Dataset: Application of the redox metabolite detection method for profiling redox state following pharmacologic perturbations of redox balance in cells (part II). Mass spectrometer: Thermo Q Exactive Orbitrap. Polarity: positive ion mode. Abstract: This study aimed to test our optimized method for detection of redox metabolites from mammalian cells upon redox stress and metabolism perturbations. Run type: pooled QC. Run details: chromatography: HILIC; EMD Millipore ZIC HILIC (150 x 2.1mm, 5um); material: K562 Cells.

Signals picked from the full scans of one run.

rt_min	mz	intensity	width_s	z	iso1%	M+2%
10.71	267.038	9.0e4	11	-	-	-
10.71	382.865	8.8e4	20	-	-	-
10.71	278.993	8.8e4	11	-	-	-
10.71	440.997	6.8e4	11	-	-	-
10.71	474.824	6.7e4	17	-	-	-
10.71	253.102	5.2e4	9	-	-	-
10.71	223.063	4.8e4	46	-	-	-
10.71	149.117	4.6e4	15	-	-	-
10.71	207.159	4.4e4	33	-	-	-
10.71	198.112	3.7e4	11	-	-	-
10.75	380.857	1.5e5	20	-	-	-
10.75	475.094	8.4e4	22	-	-	-
10.75	262.103	8.3e4	17	-	-	-
10.75	360.883	7.0e4	20	-	-	-
10.75	180.086	6.5e4	116	-	-	-
10.75	109.028	6.3e4	11	-	-	-
10.75	482.995	6.3e4	11	-	-	-
10.75	198.127	5.9e4	133	-	-	-
10.75	233.113	4.9e4	11	-	-	-
10.75	334.917	4.8e4	15	-	-	-
10.75	139.112	4.4e4	33	-	-	-
10.75	101.060	4.2e4	57	-	-	-
10.75	167.106	4.1e4	37	-	-	-
10.75	125.096	3.9e4	33	-	-	-
10.75	253.179	3.6e4	11	-	-	-
10.75	90.055	3.5e4	9	-	-	-
10.79	144.048	3.5e5	37	-	-	-
10.79	430.861	2.8e5	15	-	-	-
10.79	496.970	2.5e5	15	-	-	-
10.79	248.087	1.9e5	13	-	-	-
10.79	194.117	1.9e5	135	-	-	-
10.79	452.843	1.8e5	20	-	-	-
10.79	226.128	1.4e5	15	-	-	-
10.79	240.924	1.3e5	20	-	-	-
10.79	185.070	1.1e5	17	-	-	-
10.79	176.961	1.1e5	26	-	-	-
10.79	389.131	1.0e5	13	-	-	-
10.79	125.000	9.8e4	17	-	-	-
10.79	278.909	9.5e4	15	-	-	-
10.79	534.829	8.2e4	13	-	-	-
10.79	373.911	8.0e4	20	-	-	-
10.79	336.893	7.8e4	9	-	-	-
10.79	358.875	7.7e4	15	-	-	-
10.79	760.583	7.4e4	35	-	-	-
10.79	438.840	7.2e4	9	-	-	-
10.79	219.195	7.0e4	94	-	-	-
10.79	504.965	6.6e4	15	-	-	-
10.79	384.402	6.5e4	122	-	-	-
10.79	215.016	6.4e4	15	-	-	-
10.79	500.022	6.1e4	11	-	-	-
10.79	134.027	6.1e4	11	-	-	-
10.79	460.822	6.1e4	11	-	-	-
10.79	192.987	6.0e4	9	-	-	-
10.79	332.884	5.3e4	22	-	-	-
10.79	664.459	4.7e4	20	-	-	-
10.79	399.080	4.5e4	11	-	-	-
10.79	176.091	4.5e4	9	-	-	-
10.79	263.087	3.4e4	9	-	-	-
10.79	115.075	3.4e4	9	-	-	-
10.82	231.011	4.8e5	13	-	-	-
10.82	194.084	4.1e5	113	-	-	-
10.82	243.026	4.0e5	13	-	-	-
10.82	398.993	3.6e5	17	1	19	22
10.82	279.047	3.3e5	9	-	-	-
10.82	333.085	2.6e5	17	-	-	-
10.82	172.116	2.1e5	148	-	-	-
10.82	414.970	2.1e5	17	-	-	-
10.82	233.026	2.0e5	15	-	-	-
10.82	184.065	2.0e5	17	-	-	-
10.82	512.948	1.8e5	17	-	-	-
10.82	258.109	1.8e5	35	-	-	-
10.82	261.036	1.7e5	13	-	-	-
10.82	360.139	1.7e5	13	-	-	-
10.82	120.065	1.7e5	17	-	-	-
10.82	132.065	1.5e5	33	-	-	-
10.82	260.043	1.2e5	15	-	-	-
10.82	261.120	1.2e5	17	-	-	-
10.82	428.274	1.2e5	162	-	-	-
10.82	306.094	1.1e5	17	-	-	-
10.82	421.334	1.1e5	162	-	-	-
10.82	208.169	1.0e5	518	-	-	-
10.82	166.071	1.0e5	15	-	-	-
10.82	456.839	9.9e4	15	-	-	-
10.82	232.042	9.1e4	13	-	-	-
10.82	170.057	8.7e4	17	-	-	-
10.82	299.036	8.2e4	9	-	-	-
10.82	481.079	8.0e4	13	-	-	-
10.82	332.330	7.8e4	83	-	-	-
10.82	497.057	7.7e4	11	-	-	-
10.82	346.040	7.6e4	11	-	-	-
10.82	210.061	7.2e4	17	-	-	-
10.82	268.103	7.1e4	159	-	-	-
10.82	120.055	6.7e4	109	-	-	-
10.82	478.959	6.5e4	15	-	-	-
10.82	251.185	6.3e4	240	-	-	-
10.82	285.092	6.2e4	13	-	-	-
10.82	402.977	6.2e4	20	-	-	-
10.82	100.076	6.2e4	83	-	-	-
10.82	576.798	5.6e4	15	-	-	-
10.82	358.020	5.2e4	15	-	-	-
